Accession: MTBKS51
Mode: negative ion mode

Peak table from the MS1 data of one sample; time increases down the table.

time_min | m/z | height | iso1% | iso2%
10.84 | 118.901 | 5.1e0 | - | -
10.84 | 317.772 | 5.1e0 | - | -
10.86 | 199.853 | 2.1e1 | - | -
10.87 | 160.842 | 1.8e1 | - | -
10.87 | 207.845 | 1.2e1 | - | -
10.87 | 215.871 | 6.1e0 | - | -
10.87 | 405.276 | 1.1e1 | - | -
10.87 | 122.897 | 6.1e0 | - | -
10.88 | 176.835 | 5.1e0 | - | -
10.89 | 114.932 | 1.8e1 | - | -
10.89 | 197.809 | 1.5e1 | - | -
10.89 | 135.900 | 7.1e0 | - | -
10.89 | 126.931 | 6.1e0 | - | -
10.90 | 113.925 | 3.0e0 | - | -
10.92 | 418.967 | 1.2e1 | - | -
10.92 | 118.933 | 1.1e1 | - | -
10.92 | 147.889 | 5.1e0 | - | -
10.93 | 170.837 | 1.1e1 | - | -
10.93 | 136.892 | 1.6e1 | - | -
10.95 | 112.983 | 9.1e0 | - | -
10.95 | 168.843 | 5.1e0 | - | -
10.96 | 162.836 | 2.3e1 | - | -
10.96 | 405.281 | 1.3e1 | - | -
10.96 | 172.830 | 8.1e0 | - | -
10.97 | 103.924 | 1.3e1 | - | -
10.97 | 123.903 | 1.0e1 | - | -
10.97 | 334.796 | 5.1e0 | - | -
10.98 | 127.935 | 5.6e0 | - | -
10.98 | 401.806 | 4.1e0 | - | -
10.99 | 125.926 | 2.3e1 | - | -
10.99 | 297.154 | 1.2e1 | - | -
10.99 | 118.992 | 6.7e0 | - | -
11.00 | 265.149 | 1.9e1 | - | -
11.00 | 144.926 | 1.6e1 | - | -
11.01 | 101.932 | 1.1e1 | - | -
11.01 | 155.869 | 8.1e0 | - | -
11.01 | 129.873 | 6.1e0 | - | -
11.02 | 137.009 | 2.8e1 | - | -
11.03 | 102.949 | 2.7e1 | - | -
11.03 | 178.979 | 1.1e1 | - | -
11.04 | 118.996 | 7.1e0 | - | -
11.04 | 205.838 | 1.0e1 | - | -
11.04 | 168.991 | 5.1e0 | - | -
11.05 | 130.886 | 2.2e0 | - | -
11.06 | 173.872 | 1.4e1 | - | -
11.07 | 101.922 | 5.3e0 | - | -
11.08 | 485.263 | 9.1e0 | - | -
11.09 | 168.838 | 9.1e0 | - | -
11.09 | 153.873 | 8.1e0 | - | -
11.09 | 190.931 | 8.1e0 | - | -
11.09 | 200.862 | 1.1e1 | - | -
11.09 | 197.862 | 9.0e0 | - | -
11.09 | 262.868 | 4.8e0 | - | -
11.11 | 206.975 | 1.5e1 | - | -
11.12 | 160.846 | 2.2e1 | - | -
11.13 | 162.983 | 1.6e1 | - | -
11.13 | 122.895 | 9.1e0 | - | -
11.14 | 241.789 | 3.0e0 | - | -
11.15 | 144.924 | 1.2e1 | - | -
11.15 | 126.932 | 7.1e0 | - | -
11.16 | 125.928 | 1.8e1 | - | -
11.16 | 206.980 | 1.3e1 | - | -
11.16 | 146.937 | 1.3e1 | - | -
11.17 | 134.896 | 2.8e1 | - | -
11.17 | 118.926 | 1.7e1 | - | -
11.17 | 136.892 | 1.6e1 | - | -
11.17 | 103.922 | 1.5e1 | - | -
11.17 | 145.931 | 1.2e1 | - | -
11.17 | 272.788 | 8.6e0 | - | -
11.18 | 216.853 | 1.5e1 | - | -
11.18 | 123.902 | 6.6e0 | - | -
11.18 | 118.996 | 4.4e0 | - | -
11.18 | 130.929 | 3.0e0 | - | -
11.19 | 153.873 | 7.5e0 | - | -
11.20 | 170.833 | 1.6e1 | - | -
11.20 | 141.870 | 1.1e1 | - | -
11.21 | 125.930 | 2.4e1 | - | -
11.21 | 162.980 | 1.2e1 | - | -
11.21 | 118.929 | 1.1e1 | - | -
11.22 | 101.941 | 8.5e0 | - | -
11.22 | 178.867 | 5.8e0 | - | -
11.23 | 155.868 | 6.1e0 | - | -
11.25 | 199.860 | 1.6e1 | - | -
11.25 | 162.985 | 1.1e1 | - | -
11.25 | 112.985 | 8.1e0 | - | -
11.26 | 195.818 | 1.7e1 | - | -
11.26 | 465.290 | 3.0e0 | - | -
11.26 | 184.858 | 3.0e0 | - | -
11.26 | 127.872 | 2.1e1 | - | -
11.26 | 159.870 | 1.4e1 | - | -
11.26 | 161.870 | 1.1e1 | - | -
11.27 | 199.811 | 1.3e1 | - | -
11.27 | 103.919 | 1.2e1 | - | -
11.27 | 178.973 | 8.1e0 | - | -
11.28 | 142.939 | 3.0e0 | - | -
11.29 | 122.893 | 1.3e1 | - | -
11.29 | 172.834 | 1.3e1 | - | -
11.30 | 199.854 | 1.3e1 | - | -
11.31 | 134.894 | 2.9e1 | - | -
11.32 | 101.937 | 1.6e1 | - | -
